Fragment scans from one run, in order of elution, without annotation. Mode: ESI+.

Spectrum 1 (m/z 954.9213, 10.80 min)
158.9646 <14>
226.9521 <14>
243.9432 <8>
252.8825 <7>
376.9536 <7>
404.0422 <7>
430.9123 <11>
442.3060 <11>
455.3123 <26>
521.5767 <7>
522.5958 <100>
523.6013 <59>
524.6017 <14>
623.2526 <8>

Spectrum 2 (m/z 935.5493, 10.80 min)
158.9674 <13>
226.9534 <54>
329.2475 <10>
362.9251 <10>
441.2946 <17>
455.3068 <24>
505.4550 <9>
508.5785 <11>
517.4443 <9>
522.5948 <100>
552.8712 <9>
579.2654 <11>
770.8495 <11>
935.5442 <16>

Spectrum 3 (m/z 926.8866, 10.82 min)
226.9519 <14>
441.2948 <41>
442.3058 <18>
455.3178 <13>
456.3280 <16>
492.4204 <11>
494.5653 <100>
495.5685 <52>
496.5734 <13>
497.5806 <10>
507.1417 <12>
508.5835 <44>
509.2889 <20>
509.5845 <14>

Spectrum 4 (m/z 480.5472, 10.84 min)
149.0257 <5>
171.0043 <5>
180.1969 <5>
228.2765 <5>
243.8998 <6>
275.1613 <5>
289.1911 <6>
291.1880 <6>
294.1739 <10>
381.3520 <5>
441.2961 <100>
442.3000 <15>
443.3075 <6>
480.5527 <43>

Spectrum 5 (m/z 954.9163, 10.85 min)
226.9512 <8>
274.9204 <5>
362.9359 <7>
379.9115 <5>
441.2932 <8>
445.1326 <5>
455.3130 <26>
456.3153 <15>
516.6796 <5>
522.5949 <100>
523.2975 <12>
523.3554 <6>
523.5985 <50>
524.6022 <9>

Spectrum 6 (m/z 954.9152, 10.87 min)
140.0811 <6>
226.9506 <17>
252.8818 <5>
430.9189 <10>
441.2989 <6>
455.3102 <55>
456.3124 <14>
457.3132 <6>
519.3097 <5>
522.5934 <100>
522.7167 <6>
523.5952 <44>
553.2066 <5>
607.8164 <5>

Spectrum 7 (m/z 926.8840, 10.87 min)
226.9512 <15>
317.9200 <4>
326.3137 <4>
441.2953 <4>
442.3100 <4>
455.3123 <7>
493.3960 <4>
494.5639 <100>
495.3385 <4>
495.5678 <40>
496.5661 <11>
508.5811 <9>
509.5837 <5>
583.8969 <4>

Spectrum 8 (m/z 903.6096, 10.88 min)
226.9509 <67>
362.9247 <18>
371.1866 <10>
430.9167 <19>
455.3164 <39>
466.5331 <12>
468.3263 <14>
471.2844 <100>
472.2900 <30>
473.2810 <17>
498.9020 <15>
566.8854 <14>
634.8757 <23>
702.8719 <21>

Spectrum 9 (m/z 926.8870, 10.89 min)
226.9523 <11>
248.1916 <5>
352.9845 <5>
379.8952 <5>
430.9076 <6>
441.2988 <10>
455.3148 <8>
493.3699 <5>
494.5625 <100>
494.9670 <7>
495.5683 <42>
498.8944 <8>
508.5820 <16>
787.0668 <5>

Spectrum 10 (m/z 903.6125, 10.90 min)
226.9529 <30>
294.9404 <10>
430.9165 <16>
455.3152 <12>
456.3112 <10>
467.5315 <10>
471.2869 <100>
472.2902 <20>
473.2804 <12>
498.8987 <14>
634.8711 <14>
702.8628 <9>
770.8430 <9>
901.6238 <10>

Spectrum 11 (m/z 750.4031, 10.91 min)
226.9503 <7>
362.9199 <3>
455.3050 <6>
566.8899 <4>
693.3506 <6>
694.3476 <5>
709.3790 <100>
709.4762 <3>
709.5226 <4>
710.3827 <63>
711.3804 <60>
712.3797 <21>
713.3856 <7>
750.4035 <4>

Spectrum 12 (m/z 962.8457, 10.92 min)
210.8624 <10>
216.9234 <11>
226.9530 <12>
228.9467 <9>
311.2948 <10>
315.1516 <11>
329.1712 <13>
352.9846 <12>
420.8626 <11>
455.3134 <100>
456.3106 <30>
457.3322 <11>
471.2818 <9>
613.1080 <9>

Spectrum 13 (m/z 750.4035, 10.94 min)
252.9430 <4>
304.0706 <4>
455.4301 <3>
693.5253 <4>
694.5338 <6>
695.5289 <4>
709.3245 <3>
709.5599 <100>
709.6611 <4>
710.5630 <50>
711.5618 <56>
712.5628 <22>
713.5693 <5>
748.0244 <5>

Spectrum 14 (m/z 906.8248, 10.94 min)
159.0079 <13>
227.0095 <28>
363.0159 <13>
431.0241 <14>
471.4073 <100>
472.4118 <54>
473.4013 <22>
475.0900 <9>
477.4420 <12>
567.0308 <19>
635.0429 <32>
703.0363 <22>
704.0421 <9>
771.0479 <14>

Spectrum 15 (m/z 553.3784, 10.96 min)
122.1312 <7>
159.0093 <7>
195.2258 <7>
219.2679 <8>
385.2802 <6>
392.3999 <6>
420.9937 <9>
455.4315 <100>
456.4317 <25>
457.4271 <8>
508.7078 <6>
550.7653 <9>
551.6532 <7>
551.7582 <8>

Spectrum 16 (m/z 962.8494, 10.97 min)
159.0458 <20>
227.0666 <28>
252.9990 <13>
363.1127 <10>
371.3542 <10>
441.5184 <9>
455.5456 <100>
456.5480 <30>
457.5460 <10>
458.5514 <11>
529.7141 <12>
530.7927 <14>
549.7410 <12>
730.1283 <10>

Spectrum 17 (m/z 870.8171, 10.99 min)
227.0676 <7>
363.1054 <3>
371.3661 <3>
438.7270 <17>
439.7285 <8>
441.5236 <74>
442.5240 <23>
443.5302 <3>
455.5465 <100>
456.5477 <25>
457.5505 <3>
458.5569 <3>
499.1642 <3>
867.0626 <3>

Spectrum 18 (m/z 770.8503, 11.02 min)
159.0434 <14>
222.2616 <11>
227.0674 <100>
235.2550 <14>
363.1162 <33>
431.1360 <28>
499.1534 <29>
500.1424 <14>
501.1736 <11>
501.2159 <10>
567.1142 <10>
567.1790 <26>
569.1605 <12>
635.2022 <18>

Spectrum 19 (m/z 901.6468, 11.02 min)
227.0676 <54>
455.5469 <100>
456.5498 <35>
457.5555 <10>
466.7674 <18>
467.5534 <18>
469.5698 <86>
470.5742 <33>
471.5299 <75>
472.5275 <27>
473.5275 <16>
480.7898 <10>
591.5586 <12>
635.2029 <12>

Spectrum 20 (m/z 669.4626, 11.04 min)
64.9850 <29>
129.0172 <28>
159.0448 <71>
225.2297 <26>
227.0680 <90>
235.2534 <100>
301.3702 <27>
331.4058 <28>
363.1111 <45>
398.4460 <29>
431.1328 <28>
455.5343 <34>
667.3226 <49>
667.4807 <33>

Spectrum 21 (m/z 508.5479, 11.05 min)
133.1538 <28>
171.0526 <26>
236.2478 <24>
371.3457 <43>
372.3715 <25>
438.4885 <25>
439.3738 <54>
440.3831 <25>
441.5185 <68>
464.7524 <25>
469.5674 <100>
470.5711 <28>
505.7618 <25>
506.7188 <32>

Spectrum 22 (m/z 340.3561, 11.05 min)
205.1845 <78>
207.1195 <100>
227.0558 <70>

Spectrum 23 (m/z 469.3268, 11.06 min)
135.1272 <20>
201.0543 <15>
227.0662 <36>
277.8207 <15>
337.0992 <26>
382.2426 <16>
459.4926 <17>
462.9084 <15>
464.8463 <16>
466.5577 <56>
466.7709 <100>
467.0553 <25>
467.5479 <46>
467.7762 <76>

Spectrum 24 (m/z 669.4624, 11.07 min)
214.7603 <40>
227.0667 <100>
228.0688 <57>
235.2546 <74>
236.2489 <39>
237.2614 <39>
240.0537 <39>
271.1227 <41>
431.1360 <57>
456.5474 <52>
622.4771 <37>
649.1138 <40>
662.3468 <40>
665.6862 <41>

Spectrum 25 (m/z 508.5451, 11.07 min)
184.9831 <26>
203.1704 <16>
227.0676 <31>
307.0569 <18>
371.3420 <27>
373.3512 <17>
380.1089 <16>
441.5219 <23>
454.0173 <22>
458.5586 <19>
469.5652 <100>
470.5682 <40>
506.7187 <26>
506.8144 <18>

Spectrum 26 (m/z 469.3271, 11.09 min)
190.2179 <11>
201.0556 <15>
227.0725 <20>
249.7761 <10>
323.0583 <10>
364.9712 <11>
399.3877 <11>
422.4675 <11>
450.1274 <11>
466.3882 <12>
466.7684 <69>
467.0648 <10>
467.5448 <28>
467.7755 <100>

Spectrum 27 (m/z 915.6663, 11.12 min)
227.0656 <27>
329.3366 <6>
371.3454 <7>
431.1387 <8>
455.5408 <7>
456.5506 <8>
469.5649 <100>
470.5709 <49>
471.5268 <7>
480.7934 <15>
481.7979 <10>
494.8111 <7>
503.4823 <6>
629.5383 <6>

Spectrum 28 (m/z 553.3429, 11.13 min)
113.8422 <6>
184.9854 <5>
204.1444 <5>
421.0932 <5>
441.4411 <16>
442.4419 <7>
455.5470 <25>
456.5569 <9>
497.5331 <100>
498.5364 <34>
516.3038 <5>
550.9095 <10>
551.6376 <5>
551.7734 <5>

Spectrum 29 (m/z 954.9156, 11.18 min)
227.0618 <29>
315.3875 <11>
448.1280 <10>
456.5481 <12>
469.5677 <17>
503.4626 <11>
508.8366 <20>
509.8443 <15>
511.8408 <14>
522.8563 <100>
523.8652 <34>
636.2042 <11>
783.2057 <11>
806.1567 <11>

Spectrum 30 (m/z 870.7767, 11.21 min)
159.0442 <16>
227.0643 <100>
363.1017 <15>
438.7169 <24>
439.7298 <20>
441.5208 <14>
455.5408 <23>
456.5411 <14>
470.5699 <13>
527.6035 <10>
567.1651 <16>
575.6168 <15>
635.1984 <18>
703.2003 <14>

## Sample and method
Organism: Cyanobacteria
Instrument: maXis
Preparation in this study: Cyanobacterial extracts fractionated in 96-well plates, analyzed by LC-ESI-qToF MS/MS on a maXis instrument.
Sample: method: LC-ESI-qToF MS/MS, maXis
Title: Cyanobacteria
